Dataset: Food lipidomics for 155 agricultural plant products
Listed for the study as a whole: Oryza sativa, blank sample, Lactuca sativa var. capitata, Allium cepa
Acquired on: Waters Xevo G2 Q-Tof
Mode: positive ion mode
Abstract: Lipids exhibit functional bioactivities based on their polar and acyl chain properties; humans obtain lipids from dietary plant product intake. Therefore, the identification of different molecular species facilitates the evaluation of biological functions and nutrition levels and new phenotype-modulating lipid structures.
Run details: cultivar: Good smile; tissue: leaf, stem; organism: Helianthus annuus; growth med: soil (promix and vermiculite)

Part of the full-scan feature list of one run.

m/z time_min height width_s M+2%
245.1163 0.35 7.5e3 14 -
331.0814 0.35 7.5e3 7 -
245.0802 0.35 6.7e3 7 -
231.1015 0.35 6.6e3 10 -
227.1070 0.35 5.3e3 15 -
301.2146 0.35 5.1e3 9 -
213.0915 0.35 4.6e3 9 -
233.1165 0.35 4.5e3 12 -
265.1956 0.35 4.1e3 7 -
197.0972 0.35 3.9e3 9 -
225.1656 0.35 3.8e3 11 -
199.1107 0.35 2.0e3 11 -
183.1170 0.35 1.7e3 15 -
247.1319 0.35 1.7e3 12 -
185.0979 0.35 1.7e3 9 -
303.2301 0.39 4.2e3 17 -
173.1332 0.39 3.2e3 12 -
263.1262 0.39 3.1e3 13 -
229.1224 0.39 3.0e3 13 -
255.2102 0.39 2.7e3 13 -
361.2343 0.39 2.7e3 15 -
175.1485 0.39 2.4e3 14 -
770.3382 0.39 2.4e3 15 -
145.1034 0.39 2.3e3 14 -
327.1568 0.39 2.2e3 9 -
133.1024 0.39 2.0e3 12 -
187.1491 0.39 1.7e3 11 -
135.1182 0.39 1.7e3 13 -
345.0952 0.42 1.9e5 8 -
285.2203 0.42 2.6e4 12 -
267.2098 0.42 2.1e4 11 -
227.1792 0.42 1.2e4 12 -
301.1058 0.42 9.9e3 8 -
375.1052 0.42 7.1e3 7 -
161.1326 0.42 3.3e3 11 -
257.2256 0.42 3.2e3 11 -
199.1493 0.42 3.1e3 12 -
185.1328 0.42 3.0e3 13 -
439.3132 0.42 2.6e3 8 -
171.1175 0.42 2.2e3 11 -
315.0853 0.42 2.0e3 11 -
147.1177 0.42 1.9e3 15 -
197.1305 0.42 1.8e3 14 -
201.1636 0.42 1.6e3 14 -
403.2439 0.48 7.4e3 13 -
159.1173 0.48 3.5e3 18 -
363.2510 0.48 1.8e3 13 -
345.2423 0.49 2.2e3 10 -
268.2095 0.58 1.6e3 2 -
773.3549 0.59 2.5e3 13 -
303.2327 0.61 2.4e3 4 -
268.1938 0.61 2.3e3 2 -
772.3490 0.62 5.3e3 11 -
267.2106 0.66 2.2e3 2 -
213.1482 0.68 1.6e3 3 -
269.2268 0.69 5.7e3 9 -
288.2410 0.71 1.7e3 9 -
345.2394 0.73 2.4e3 6 -
287.2369 0.73 7.0e3 9 -
227.0645 0.76 2.5e3 7 -
270.2077 0.77 1.8e3 3 -
345.2411 0.77 2.4e3 3 -
267.1861 0.79 1.2e4 6 -
269.2027 0.79 7.7e3 6 -
268.1922 0.80 5.6e3 7 -
288.2905 0.81 2.0e3 10 -
269.2260 0.96 1.4e4 8 -
452.3218 0.97 3.5e3 9 -
387.2498 1.00 3.3e3 8 -
213.1643 1.00 1.9e3 4 -
287.2368 1.01 4.2e3 8 -
161.1327 1.03 2.0e3 8 -
694.4002 1.25 1.9e3 5 -
105.0013 1.27 1.9e3 5 -
309.1191 1.27 5.7e3 6 -
161.0633 1.27 1.6e3 6 -
279.1593 1.28 2.6e3 5 -
316.2853 1.29 5.5e3 7 -
149.0241 1.29 7.3e3 6 -
518.3234 1.31 5.8e3 11 -
455.3374 1.47 3.3e3 5 -
497.3107 1.50 8.1e3 7 7
318.2992 1.50 2.8e3 7 -
409.2722 1.53 1.8e3 7 -
515.3220 1.56 3.7e3 11 -
553.2770 1.56 1.9e3 11 -
335.2576 1.58 3.5e3 10 -
353.2682 1.59 4.4e4 11 3
532.3475 1.59 2.6e4 11 5
520.3394 1.59 1.2e4 6 -
261.2216 1.59 6.5e3 10 -
1051.6172 1.59 5.8e3 10 22
243.2114 1.59 1.8e3 8 -
537.3028 1.61 9.5e3 11 -
411.3105 1.61 1.6e3 7 -
342.3021 1.65 1.7e3 2 -
521.3452 1.67 2.2e3 5 -
342.2966 1.68 1.7e3 2 -
487.2974 1.79 1.0e4 4 -
504.3224 1.80 1.8e4 4 -
545.3500 1.80 3.1e3 5 -
546.3665 1.80 2.3e3 5 -
518.3374 1.80 1.6e3 4 -
228.2327 1.82 4.0e3 5 -
995.8021 1.84 1.3e4 4 -
995.5499 1.84 1.1e4 3 -
425.3249 1.84 6.2e3 4 -
995.3003 1.84 5.3e3 4 -
407.3175 1.85 2.3e3 4 -
1328.0679 1.85 2.0e3 3 -
1326.7362 1.85 1.7e3 3 -
367.2830 1.87 3.1e3 3 -
740.4511 1.88 3.9e3 3 -
758.4636 1.88 2.6e3 3 -
539.3197 1.88 2.0e3 3 -
534.3592 1.88 1.9e3 4 -
355.2832 1.89 3.1e3 4 -
496.3368 1.90 8.1e3 5 -
344.3156 1.91 1.6e3 4 -
497.3387 1.92 2.1e3 4 -
601.4270 1.93 1.6e3 3 -
991.8018 1.95 2.6e4 4 -
991.5511 1.95 2.2e4 4 -
992.3033 1.95 1.4e4 3 -
991.3014 1.95 9.7e3 4 -
992.5540 1.95 9.0e3 4 -
1321.3965 1.95 4.8e3 4 -
1321.4075 1.97 4.1e3 5 -
995.3064 1.98 3.5e3 4 -
353.2661 1.98 2.8e3 6 -
995.0548 1.98 2.7e3 4 -
393.2772 1.98 2.2e3 4 -
384.3103 1.99 1.9e3 4 -
375.2638 2.00 2.8e3 4 -
618.4238 2.03 7.2e3 4 -
619.4303 2.04 7.3e3 3 -
439.3396 2.06 1.6e4 4 4
421.3301 2.06 5.8e3 4 -
440.3397 2.06 3.0e3 5 -
888.5246 2.06 2.2e3 4 -
336.3248 2.09 1.1e4 5 3
285.2208 2.10 2.1e3 5 -
228.1961 2.10 2.8e3 5 -
319.2985 2.10 1.8e3 5 -
381.2987 2.12 1.7e3 5 -
299.2569 2.13 4.1e3 4 -
239.2361 2.13 2.4e3 4 -
856.5386 2.15 5.4e3 4 12
352.3195 2.16 1.1e4 5 -
566.3792 2.17 1.6e5 5 7
629.2633 2.17 2.3e3 5 -
301.2153 2.20 1.2e4 4 -
255.2094 2.20 3.0e3 3 -
409.2949 2.24 2.4e3 3 -
263.2375 2.26 1.6e3 7 -
315.2519 2.29 3.9e4 4 -
241.1800 2.29 4.1e3 4 -
301.2356 2.29 3.5e3 4 -
377.3050 2.30 7.8e3 5 -
352.3189 2.32 1.8e3 6 -
726.4759 2.33 2.6e4 4 12
731.4317 2.33 9.1e3 5 -
529.3880 2.33 6.1e3 4 -
547.3984 2.33 2.1e3 5 -
395.3142 2.35 1.4e4 5 -
256.2633 2.36 1.2e4 4 -
313.2729 2.38 7.2e3 4 -
826.5145 2.38 2.5e3 3 -
295.2612 2.38 1.7e3 4 -
253.2515 2.40 2.0e3 4 -
738.4794 2.40 1.6e3 5 -
179.0702 2.42 1.7e3 6 -
772.5166 2.43 2.4e3 5 -
354.3350 2.44 2.7e3 5 -
411.3099 2.48 8.6e3 3 -
467.3355 2.51 5.4e3 4 -
449.3261 2.51 1.7e3 4 -
409.3302 2.52 6.2e3 5 -
601.4225 2.55 1.5e5 6 9
600.4156 2.55 6.4e4 10 -
583.4135 2.55 4.6e4 7 10
565.4020 2.55 1.5e4 7 13
525.3772 2.55 1.4e4 6 -
181.1229 2.55 4.7e3 8 -
179.0713 2.58 6.6e3 7 -
599.4072 2.58 4.3e3 6 -
617.4179 2.58 1.9e3 4 -
728.4871 2.58 1.6e3 7 -
828.5360 2.60 4.1e3 5 12
840.5484 2.60 2.7e3 6 -
824.5495 2.62 4.8e3 10 -
327.2888 2.64 4.7e4 4 -
309.2789 2.64 1.4e4 6 -
249.2582 2.64 7.3e3 6 -
1149.3347 2.64 6.5e3 7 -
1149.6670 2.64 5.9e3 4 -
601.4221 2.69 4.3e5 6 10
583.4120 2.69 3.9e4 6 -
228.1966 2.69 1.4e4 5 -
491.3535 2.69 3.0e3 8 -
